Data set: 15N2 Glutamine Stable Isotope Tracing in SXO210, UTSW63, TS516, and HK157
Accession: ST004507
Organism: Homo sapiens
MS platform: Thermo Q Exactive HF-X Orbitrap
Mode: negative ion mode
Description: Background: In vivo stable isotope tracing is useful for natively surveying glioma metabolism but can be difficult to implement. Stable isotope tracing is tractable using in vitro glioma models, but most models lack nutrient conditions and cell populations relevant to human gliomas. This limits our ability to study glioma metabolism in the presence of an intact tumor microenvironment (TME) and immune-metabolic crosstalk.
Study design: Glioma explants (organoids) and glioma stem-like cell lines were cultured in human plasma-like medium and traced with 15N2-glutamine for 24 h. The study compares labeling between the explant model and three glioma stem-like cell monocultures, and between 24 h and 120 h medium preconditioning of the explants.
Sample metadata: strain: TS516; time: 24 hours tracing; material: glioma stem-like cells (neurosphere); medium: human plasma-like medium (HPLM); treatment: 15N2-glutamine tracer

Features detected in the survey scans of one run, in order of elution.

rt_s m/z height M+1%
452 168.018 5.6e5 -
452 167.061 5.1e5 -
452 224.979 2.9e5 -
452 166.013 2.8e5 -
452 167.017 2.3e5 -
452 124.015 2.1e5 -
452 167.025 2.0e5 -
452 308.116 2.0e5 -
452 336.046 1.5e5 -
452 415.005 1.0e5 -
452 189.003 9.3e4 -
452 226.976 9.1e4 -
452 357.031 9.0e4 -
452 189.077 8.8e4 -
452 305.095 8.3e4 -
452 167.027 8.2e4 -
452 134.047 7.8e4 -
452 385.111 7.2e4 -
452 261.953 6.9e4 -
452 182.021 6.8e4 -
452 474.960 6.7e4 -
452 122.024 6.5e4 -
452 114.936 6.2e4 -
452 321.909 5.0e4 -
452 188.024 4.9e4 -
452 261.064 4.6e4 -
452 307.119 4.5e4 -
454 271.102 2.6e5 -
454 368.108 2.0e5 33
454 211.001 2.0e5 -
454 306.100 1.7e5 -
454 76.970 1.6e5 -
454 251.998 1.5e5 -
454 300.002 1.2e5 -
454 230.016 1.1e5 -
454 95.980 6.7e4 -
454 247.976 6.1e4 -
454 255.016 4.6e4 -
454 197.010 3.8e4 -
455 74.025 3.9e5 -
455 72.009 2.7e5 -
455 166.982 2.7e5 -
455 154.065 2.0e5 -
455 154.097 1.3e5 -
455 307.113 1.2e5 -
455 155.059 1.1e5 -
455 334.125 9.6e4 -
455 203.028 9.3e4 -
455 180.059 3.6e4 -
456 176.009 3.6e5 -
456 170.043 1.6e5 -
456 93.046 1.5e5 -
456 180.087 1.3e5 -
456 200.054 1.2e5 -
456 239.039 1.2e5 -
456 110.072 1.2e5 -
456 178.006 1.2e5 -
456 156.998 1.0e5 -
456 176.044 1.0e5 -
456 214.018 9.5e4 -
456 115.999 6.6e4 -
456 124.040 5.3e4 -
456 191.983 5.2e4 -
456 109.040 4.3e4 -
456 174.008 3.9e4 -
457 137.035 9.5e4 -
457 96.976 8.7e4 -
457 93.009 6.9e4 -
457 89.037 5.9e4 -
457 103.040 4.3e4 -
457 119.059 3.7e4 -
458 252.038 4.8e5 -
458 254.035 2.9e5 -
458 228.019 1.1e5 -
458 157.013 8.8e4 -
458 154.966 5.0e4 -
458 157.006 4.6e4 -
458 101.042 4.0e4 -
458 127.999 3.6e4 -
459 208.934 7.2e5 -
459 284.975 1.6e5 -
459 268.801 1.4e5 -
459 282.978 1.3e5 -
459 270.798 7.3e4 -
459 247.908 6.7e4 -
459 205.924 5.9e4 -
459 119.011 4.2e4 -
459 74.962 3.6e4 -
461 78.919 2.1e5 -
461 417.066 2.1e5 -
461 80.965 1.8e5 -
461 270.966 1.8e5 -
461 419.063 1.7e5 -
461 300.749 1.7e5 -
461 168.836 1.3e5 -
461 282.778 1.3e5 -
461 415.069 1.3e5 -
461 268.969 8.9e4 -
461 266.804 8.9e4 -
461 172.830 8.7e4 -
461 210.842 8.5e4 -
461 329.030 8.2e4 -
461 324.038 7.8e4 -
461 110.976 6.4e4 -
461 288.769 5.1e4 -
462 290.088 4.5e5 -
462 156.043 4.2e5 -
462 226.016 3.3e5 -
462 284.775 2.8e5 -
462 181.015 2.7e5 -
462 152.883 2.4e5 -
462 150.886 2.2e5 -
462 158.040 2.0e5 -
462 80.917 2.0e5 -
462 320.044 1.7e5 -
462 322.041 1.7e5 -
462 226.816 1.6e5 -
462 214.975 1.6e5 -
462 165.040 1.6e5 -
462 227.081 1.6e5 -
462 302.746 1.5e5 -
462 224.956 1.5e5 -
462 326.064 1.4e5 -
462 168.857 1.3e5 -
462 286.772 1.3e5 -
462 173.056 1.2e5 -
462 166.860 1.2e5 -
462 196.065 1.1e5 -
462 208.845 1.1e5 -
462 150.889 1.0e5 -
462 298.751 9.3e4 -
462 224.819 9.0e4 -
462 228.813 8.2e4 -
462 122.025 8.1e4 -
462 225.014 7.4e4 -
462 316.722 7.1e4 -
462 154.880 6.9e4 -
462 318.720 6.6e4 -
462 228.949 4.9e4 -
462 304.743 4.8e4 -
462 216.970 4.8e4 -
462 203.927 4.3e4 -
463 319.006 5.7e5 -
463 257.924 5.7e5 -
463 128.892 4.8e5 -
463 276.931 4.7e5 -
463 130.889 4.7e5 -
463 259.920 4.2e5 -
463 311.912 3.9e5 -
463 108.012 3.1e5 -
463 199.954 3.0e5 -
463 302.928 2.9e5 -
463 112.896 2.8e5 -
463 251.945 2.8e5 -
463 343.995 2.5e5 -
463 74.940 1.9e5 -
463 88.042 1.9e5 -
463 272.089 1.7e5 -
463 132.886 1.7e5 -
463 214.973 1.5e5 -
463 318.010 1.5e5 -
463 301.931 1.4e5 -
463 165.837 1.3e5 -
463 330.060 1.3e5 -
463 87.972 1.2e5 -
463 163.840 1.2e5 -
463 226.952 1.1e5 -
463 347.890 1.1e5 -
463 303.927 9.9e4 -
463 384.830 8.1e4 -
463 362.895 8.0e4 -
463 78.959 8.0e4 -
463 233.934 7.5e4 -
463 248.054 7.3e4 -
463 190.039 7.2e4 -
463 277.931 5.9e4 -
464 380.905 3.9e5 32
464 406.902 3.0e5 -
464 260.917 2.9e5 -
464 142.973 2.2e5 -
464 379.909 2.1e5 -
464 440.872 2.1e5 -
464 140.976 2.1e5 -
464 335.902 1.6e5 -
464 144.869 1.5e5 -
464 146.866 1.4e5 -
464 434.892 1.3e5 -
464 195.976 1.1e5 -
464 242.961 1.0e5 -
464 384.986 8.3e4 -
464 145.050 8.2e4 -
464 89.970 7.7e4 -
464 384.833 6.9e4 -
464 148.863 6.2e4 -
464 144.030 6.1e4 -
464 77.592 4.3e4 -
465 123.981 5.1e5 -
465 283.029 4.4e5 -
465 135.945 4.1e5 -
465 117.019 3.6e5 -
465 112.999 2.9e5 -
465 348.888 2.2e5 -
465 236.928 1.2e5 -
465 131.035 1.2e5 -
465 315.041 1.1e5 -
465 112.897 8.8e4 -
465 108.904 7.8e4 -
465 268.901 6.5e4 -
466 209.934 6.7e5 -
466 197.958 6.4e5 -
466 232.924 6.4e5 -
466 197.940 6.2e5 -
466 286.912 6.0e5 -
466 346.891 5.4e5 -
466 254.938 5.2e5 -
466 329.922 4.7e5 -
466 306.076 4.4e5 -
466 133.988 4.3e5 -
466 234.931 4.1e5 -
466 288.908 3.1e5 -
466 96.015 2.9e5 -
466 102.019 2.3e5 -
466 231.018 2.0e5 -
466 176.961 1.9e5 -
466 321.003 1.8e5 -
466 212.927 1.7e5 -
466 211.931 1.7e5 -
466 351.976 1.5e5 -
466 246.057 1.5e5 -
466 196.074 1.4e5 -
466 292.891 1.3e5 -
466 173.968 1.1e5 -
466 115.999 1.1e5 -
466 168.985 1.1e5 -
466 346.055 1.0e5 -
466 224.024 9.9e4 -
466 412.072 9.4e4 -
466 316.902 8.9e4 -
466 387.003 8.2e4 -
466 389.786 8.0e4 -
466 105.019 7.5e4 -
466 217.023 7.4e4 -
466 385.113 7.4e4 -
466 242.790 5.9e4 -
466 370.868 4.4e4 -
467 403.095 7.1e5 -
467 183.963 6.5e5 -
467 286.978 6.0e5 -
467 231.010 5.7e5 -
467 174.964 5.6e5 -
467 88.004 5.6e5 -
467 249.022 3.6e5 -
467 405.092 3.5e5 -
467 228.013 3.1e5 -
467 125.006 2.9e5 -
467 159.984 2.7e5 -
467 285.989 2.3e5 -
467 261.073 2.2e5 -
467 227.079 2.0e5 -
467 321.966 1.9e5 -
467 321.049 1.8e5 -
467 170.833 1.8e5 -
467 373.813 1.8e5 -
467 239.924 1.7e5 -
467 293.176 1.7e5 -
467 313.857 1.7e5 -
467 199.937 1.6e5 -
467 96.987 1.5e5 -
467 282.033 1.5e5 -
467 125.004 1.3e5 -
467 315.854 1.3e5 -
467 143.010 1.3e5 -
467 328.962 1.3e5 -
467 217.048 1.3e5 -
467 297.883 1.1e5 -
467 311.168 1.1e5 -
467 576.030 1.1e5 -
467 230.010 1.1e5 -
467 171.031 9.5e4 -
467 81.953 9.5e4 -
467 132.946 9.4e4 -
467 217.089 9.3e4 -
467 300.892 9.2e4 -
467 344.936 9.0e4 -
467 255.898 8.8e4 -
467 139.007 8.8e4 -
467 299.880 8.5e4 -
467 387.789 8.3e4 -
467 109.040 8.3e4 -
467 136.891 7.5e4 -
467 146.046 6.7e4 -
467 176.056 6.0e4 -
467 115.003 5.3e4 -
467 331.828 5.3e4 -
469 132.954 7.3e5 -
469 323.037 3.8e5 -
469 318.051 3.4e5 -
469 378.097 3.1e5 -
469 173.082 2.7e5 -
469 134.894 2.7e5 -
469 198.015 2.6e5 -
469 116.035 1.8e5 -
469 224.855 1.7e5 -
469 219.032 1.6e5 -
469 292.058 1.6e5 -
469 273.000 1.5e5 -
469 241.921 1.2e5 -
469 299.965 1.1e5 -
469 327.181 1.0e5 -
469 371.815 9.5e4 -
469 309.170 9.0e4 -
469 375.810 7.5e4 -
469 125.001 7.4e4 -
469 191.019 7.4e4 -
469 121.004 7.3e4 -
469 202.037 6.3e4 -
469 111.009 6.0e4 -
469 138.019 5.6e4 -
469 152.886 5.1e4 -
470 101.072 2.2e5 -
470 367.105 2.0e5 -
470 125.035 1.9e5 -
470 208.985 8.5e4 -
470 598.012 6.4e4 -
470 171.139 6.3e4 -
470 119.059 5.1e4 -
471 146.059 5.5e5 -
471 341.109 1.2e5 -
471 282.778 1.0e5 -
471 136.991 9.8e4 -
471 134.047 9.1e4 -
471 334.912 8.5e4 -
471 86.025 8.4e4 -
471 84.045 8.2e4 -
471 298.751 7.0e4 -
471 185.118 6.4e4 -
471 127.025 5.0e4 -
471 323.838 3.9e4 -
472 252.038 1.8e5 -
472 262.976 1.6e5 -
472 107.025 1.4e5 -
472 720.061 9.3e4 -
472 318.937 7.1e4 -
472 336.908 6.8e4 -
472 157.013 4.8e4 -
472 103.040 4.8e4 -
472 736.034 4.6e4 -
472 412.838 4.5e4 -
472 378.893 4.2e4 -
472 431.027 4.0e4 -
473 145.028 6.6e5 7
473 145.065 5.3e5 -
473 218.994 4.3e5 -
473 260.979 2.4e5 -
473 220.991 1.8e5 -
473 662.102 1.7e5 33
473 371.071 1.4e5 -
473 291.131 1.1e5 -
473 276.953 1.1e5 -
473 254.035 1.0e5 -
473 445.004 9.1e4 -
473 278.950 8.8e4 -
473 320.934 5.9e4 -
473 360.011 5.4e4 -
473 141.048 4.6e4 -
473 120.035 4.2e4 -
474 167.043 6.2e5 -
474 325.125 2.0e5 -
474 156.001 1.8e5 -
474 329.087 1.6e5 -
474 319.027 1.6e5 -
474 183.017 1.2e5 -
474 225.002 1.1e5 -
474 243.038 1.0e5 -
474 121.944 9.8e4 -
474 96.977 6.6e4 -
474 143.107 6.2e4 -
474 114.936 5.5e4 -
475 230.039 2.7e5 -
475 227.065 2.2e5 -
475 240.976 9.4e4 -
475 249.047 9.3e4 -
475 102.056 8.6e4 -
475 265.020 5.5e4 -
475 562.036 5.4e4 -
477 74.025 5.8e5 -
477 119.947 3.1e5 -
477 146.966 1.1e5 -
477 256.991 4.9e4 -
477 212.075 4.6e4 -
477 101.042 3.8e4 -
477 145.999 3.7e4 -
478 113.035 6.4e5 -
478 299.097 2.5e5 -
478 76.970 2.1e5 -
478 114.056 1.1e5 -
478 288.909 9.6e4 -
478 74.962 7.8e4 -
478 116.928 7.1e4 -
478 154.966 5.8e4 -
